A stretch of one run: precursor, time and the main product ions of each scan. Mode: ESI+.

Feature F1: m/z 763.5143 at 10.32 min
> (763.5045,12%)
> (719.4658,20%)
> (623.4907,11%)
> (622.4886,26%)
> (621.4840,54%)
> (600.5020,10%)
> (599.4961,35%)
> (439.2223,8%)
> (263.2374,7%)
> (184.0764,6%)
> (182.0183,6%)
> (164.0105,100%)
> (145.9991,8%)
> (137.1349,7%)
> (120.9658,15%)
> (102.1313,8%)
> (101.0736,88%)
> (95.0883,6%)

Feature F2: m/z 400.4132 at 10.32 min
> (398.3942,5%)
> (398.2379,6%)
> (347.3617,3%)
> (345.3861,4%)
> (345.3510,8%)
> (344.3531,37%)
> (344.3199,5%)
> (301.3228,4%)
> (300.3251,20%)
> (296.3380,3%)
> (284.3280,30%)
> (283.3163,22%)
> (282.3137,100%)
> (261.1425,3%)
> (247.9404,3%)
> (226.2614,4%)
> (170.1886,7%)
> (109.1054,5%)

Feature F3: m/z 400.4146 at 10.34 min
> (345.3535,6%)
> (344.3511,34%)
> (314.3426,7%)
> (311.2964,3%)
> (301.3240,4%)
> (300.3251,10%)
> (296.3369,4%)
> (284.3324,15%)
> (283.3232,13%)
> (282.3153,100%)
> (202.2142,3%)
> (158.9733,3%)
> (114.1308,4%)
> (100.1120,3%)

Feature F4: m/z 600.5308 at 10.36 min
> (600.5291,100%)
> (597.6459,2%)
> (580.5294,3%)
> (562.6305,2%)
> (543.5383,2%)
> (319.1769,2%)
> (314.3385,4%)
> (265.2469,2%)
> (163.1119,2%)
> (158.1525,2%)
> (124.0917,3%)
> (104.0973,2%)

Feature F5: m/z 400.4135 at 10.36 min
> (397.4122,4%)
> (357.3914,5%)
> (345.3547,10%)
> (344.3549,41%)
> (343.2296,5%)
> (328.3718,3%)
> (315.3481,3%)
> (314.3499,4%)
> (310.3434,4%)
> (300.3288,11%)
> (285.3372,5%)
> (284.3282,23%)
> (283.3196,25%)
> (282.3146,100%)
> (185.0447,4%)
> (174.0010,3%)

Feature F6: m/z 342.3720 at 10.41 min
> (342.3693,11%)
> (340.3904,66%)
> (340.3503,4%)
> (311.3496,4%)
> (310.3491,7%)
> (283.3261,6%)
> (282.3145,34%)
> (272.2931,46%)
> (256.2986,4%)
> (255.2897,15%)
> (254.2843,100%)
> (240.2679,8%)
> (227.2569,4%)
> (216.2284,5%)
> (212.2408,4%)
> (188.1954,4%)
> (184.2090,5%)
> (179.0667,4%)

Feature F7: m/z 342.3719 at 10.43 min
> (342.3761,14%)
> (340.3906,33%)
> (310.3467,11%)
> (282.3181,17%)
> (273.2969,18%)
> (272.2949,46%)
> (256.2976,4%)
> (255.2882,18%)
> (254.2845,100%)
> (254.2433,3%)
> (240.2667,4%)
> (226.2530,6%)
> (198.2192,6%)
> (184.2067,6%)
> (100.1127,5%)

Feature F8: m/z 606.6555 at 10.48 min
> (606.6545,100%)
> (604.6608,3%)
> (603.4122,2%)
> (591.6578,2%)
> (590.6450,2%)
> (352.4017,4%)
> (352.3549,2%)
> (338.3709,4%)
> (328.3641,3%)
> (324.3351,2%)
> (323.3315,7%)
> (300.3262,2%)
> (298.3442,3%)
> (297.3303,2%)
> (296.3280,7%)
> (284.2897,2%)
> (282.3176,2%)
> (267.2731,9%)

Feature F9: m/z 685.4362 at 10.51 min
> (685.4341,100%)
> (683.7037,1%)
> (682.5825,1%)
> (618.5253,3%)
> (617.4942,4%)
> (616.5001,17%)
> (615.4954,42%)
> (615.3904,2%)
> (526.2472,1%)
> (441.1846,2%)
> (431.2914,1%)
> (417.2008,1%)
> (377.3110,1%)
> (359.2511,2%)
> (313.2797,2%)
> (311.2668,2%)
> (233.1544,1%)
> (151.1497,1%)

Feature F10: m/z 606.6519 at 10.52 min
> (606.6550,100%)
> (604.6551,4%)
> (604.6257,4%)
> (590.6556,2%)
> (588.6584,2%)
> (356.3831,2%)
> (354.3694,3%)
> (352.3951,3%)
> (328.3509,3%)
> (324.3339,4%)
> (300.3040,3%)
> (298.3172,2%)
> (297.3361,2%)
> (296.3368,6%)
> (284.3442,3%)
> (284.2978,3%)
> (282.3219,5%)
> (267.2669,5%)

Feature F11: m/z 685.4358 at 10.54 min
> (685.4374,100%)
> (683.6225,3%)
> (617.5057,8%)
> (616.5032,19%)
> (615.5006,43%)
> (529.4692,3%)
> (359.2516,3%)
> (340.3955,2%)
> (301.2101,2%)
> (221.1362,2%)
> (148.9315,3%)

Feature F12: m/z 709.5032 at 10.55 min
> (665.4694,3%)
> (664.4719,7%)
> (663.4532,11%)
> (643.5159,15%)
> (642.5154,33%)
> (641.5109,100%)
> (608.3956,19%)
> (607.3840,21%)
> (607.3301,4%)
> (553.3279,6%)
> (552.3271,7%)
> (551.3309,32%)
> (496.2619,11%)
> (495.2610,23%)
> (439.2005,8%)
> (360.2628,3%)
> (339.2753,5%)
> (337.2704,4%)

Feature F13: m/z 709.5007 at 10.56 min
> (664.4520,6%)
> (663.4563,6%)
> (643.5121,6%)
> (642.5122,40%)
> (641.5113,100%)
> (608.3962,10%)
> (607.3939,10%)
> (552.3278,6%)
> (551.3247,25%)
> (496.2614,9%)
> (495.2681,18%)
> (439.1987,7%)
> (359.2573,3%)
> (337.2735,7%)
> (300.3278,6%)
> (282.3151,3%)

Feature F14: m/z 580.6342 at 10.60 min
> (580.6384,96%)
> (578.6499,100%)
> (577.6334,7%)
> (563.6153,5%)
> (562.6219,5%)
> (352.3882,6%)
> (339.3775,5%)
> (338.3761,13%)
> (324.3630,5%)
> (301.3263,20%)
> (300.3260,47%)
> (299.3053,5%)
> (296.3311,16%)
> (284.3228,6%)
> (282.2805,23%)
> (270.3166,8%)
> (267.2620,6%)
> (99.0472,6%)

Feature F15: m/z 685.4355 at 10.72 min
> (685.4321,100%)
> (681.4952,4%)
> (617.0239,3%)
> (616.5444,3%)
> (615.5643,6%)
> (614.5536,15%)
> (506.3415,3%)
> (505.3398,3%)
> (416.3708,3%)
> (327.2065,3%)
> (292.2169,3%)
> (282.1816,3%)
> (265.1942,3%)
> (184.0734,3%)

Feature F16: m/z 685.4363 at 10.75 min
> (685.4358,100%)
> (683.5953,5%)
> (615.5378,9%)
> (614.5480,9%)
> (507.3494,4%)
> (505.3412,4%)
> (382.1905,4%)
> (365.1765,4%)
> (323.1335,6%)
> (305.2104,5%)
> (298.3109,5%)
> (215.1722,5%)
> (211.0937,5%)
> (206.1865,6%)
> (181.0833,5%)
> (165.1229,6%)
> (106.0700,5%)

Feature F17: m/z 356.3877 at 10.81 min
> (356.3913,9%)
> (354.4068,100%)
> (310.3431,16%)
> (300.3233,8%)
> (268.2994,4%)
> (254.2808,4%)
> (114.1281,4%)

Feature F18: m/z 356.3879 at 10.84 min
> (356.3882,16%)
> (354.4068,100%)
> (354.3332,5%)
> (311.3531,9%)
> (310.3497,38%)
> (300.3221,4%)
> (287.3074,5%)
> (268.2974,5%)
> (254.2787,4%)
> (244.2637,4%)
> (240.2895,4%)
> (230.2424,3%)
> (212.2412,5%)
> (170.1924,6%)
> (149.0643,3%)

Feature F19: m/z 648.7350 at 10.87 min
> (648.7324,100%)
> (646.7115,15%)
> (646.6241,5%)
> (538.5916,3%)
> (397.1154,4%)
> (354.3702,4%)
> (340.3964,7%)
> (264.2716,5%)
> (196.1422,3%)
> (109.1018,3%)

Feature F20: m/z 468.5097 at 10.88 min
> (466.5332,71%)
> (357.3869,7%)
> (356.3894,37%)
> (341.3954,10%)
> (340.3928,19%)
> (339.3752,8%)
> (338.3791,27%)
> (314.3084,36%)
> (301.3246,15%)
> (300.3269,45%)
> (297.2976,15%)
> (296.2910,39%)
> (274.3014,6%)
> (273.2979,23%)
> (272.2950,100%)
> (183.1741,6%)
> (158.1869,7%)
> (109.1011,9%)

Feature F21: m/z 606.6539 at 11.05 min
> (606.6533,100%)
> (604.6512,8%)
> (590.6588,4%)
> (520.5828,3%)
> (370.3623,4%)
> (356.4052,4%)
> (354.3675,3%)
> (353.3987,4%)
> (352.3945,9%)
> (328.3528,6%)
> (323.3253,8%)
> (300.3200,4%)
> (299.3604,3%)
> (297.3294,3%)
> (296.3313,7%)
> (282.3180,5%)
> (267.2664,10%)
> (109.1004,3%)

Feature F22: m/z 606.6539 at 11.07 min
> (606.6530,100%)
> (604.6744,7%)
> (590.6548,3%)
> (361.0025,3%)
> (354.3723,4%)
> (352.3885,5%)
> (340.3867,6%)
> (338.3869,3%)
> (328.3592,3%)
> (324.3360,3%)
> (323.3314,7%)
> (300.3291,5%)
> (296.3278,7%)
> (284.3385,4%)
> (284.2914,4%)
> (282.3174,7%)
> (268.2720,3%)
> (267.2686,11%)

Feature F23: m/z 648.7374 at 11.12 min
> (648.7321,100%)
> (646.7216,10%)
> (555.4268,3%)
> (340.3851,3%)
> (310.3450,3%)
> (296.3243,3%)
> (220.1961,5%)
> (197.0800,3%)

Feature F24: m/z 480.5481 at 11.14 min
> (480.5479,100%)
> (478.5305,3%)
> (370.3690,3%)
> (357.3888,3%)
> (356.3893,16%)
> (352.3550,6%)
> (338.3807,2%)
> (300.3231,2%)
> (296.3349,2%)
> (285.3463,1%)
> (284.3237,2%)
> (282.3278,1%)
> (256.2967,3%)
> (229.1689,1%)
> (228.2684,2%)
> (181.0796,2%)
> (172.2088,2%)
> (119.0878,1%)

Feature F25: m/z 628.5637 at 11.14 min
> (628.5600,100%)
> (625.6682,3%)
> (625.5406,3%)
> (578.6182,3%)
> (352.3452,3%)
> (339.4001,3%)
> (329.1924,3%)
> (300.3201,3%)
> (283.2864,5%)
> (248.1939,3%)

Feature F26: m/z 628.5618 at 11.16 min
> (628.5639,100%)
> (625.5897,3%)
> (591.6691,2%)
> (339.3749,2%)
> (331.1896,2%)
> (296.3342,3%)
> (282.2871,3%)
> (257.1657,3%)
> (212.1950,2%)
> (171.0216,3%)

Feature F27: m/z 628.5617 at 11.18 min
> (628.5616,100%)
> (625.6679,6%)
> (457.2118,5%)
> (369.3517,4%)
> (349.2119,5%)
> (314.2924,6%)
> (301.3092,6%)
> (287.2744,5%)
> (283.2747,9%)
> (282.3159,5%)
> (282.2793,12%)
> (265.1393,5%)
> (257.0605,5%)
> (97.0672,5%)

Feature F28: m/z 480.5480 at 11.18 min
> (480.5475,100%)
> (394.4349,3%)
> (371.3677,2%)
> (357.3944,3%)
> (356.3900,10%)
> (356.3326,2%)
> (353.3535,2%)
> (352.3606,2%)
> (338.3772,2%)
> (336.3571,2%)
> (329.3640,2%)
> (300.3249,5%)
> (295.2993,2%)
> (284.3318,3%)
> (284.2993,2%)
> (283.3199,3%)
> (282.3126,3%)
> (170.2019,2%)

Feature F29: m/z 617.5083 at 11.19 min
> (617.5051,100%)
> (539.9726,29%)
> (477.9816,42%)
> (350.3668,25%)
> (340.3949,35%)
> (191.1802,33%)
> (163.1519,26%)
> (149.1309,31%)
> (144.1396,26%)

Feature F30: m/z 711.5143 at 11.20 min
> (646.5135,4%)
> (645.5421,11%)
> (644.5283,38%)
> (643.5230,100%)
> (643.3889,4%)
> (607.4104,5%)
> (573.4749,5%)
> (551.3263,4%)
> (495.2660,5%)
> (495.2007,3%)
> (281.0963,4%)
> (111.1169,4%)

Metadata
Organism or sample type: Trachymyrmex septentrionalis
Instrument: maXis
Material: ants
Method: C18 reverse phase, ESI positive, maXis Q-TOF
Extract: dichloromethane-methanol 2:1
Project: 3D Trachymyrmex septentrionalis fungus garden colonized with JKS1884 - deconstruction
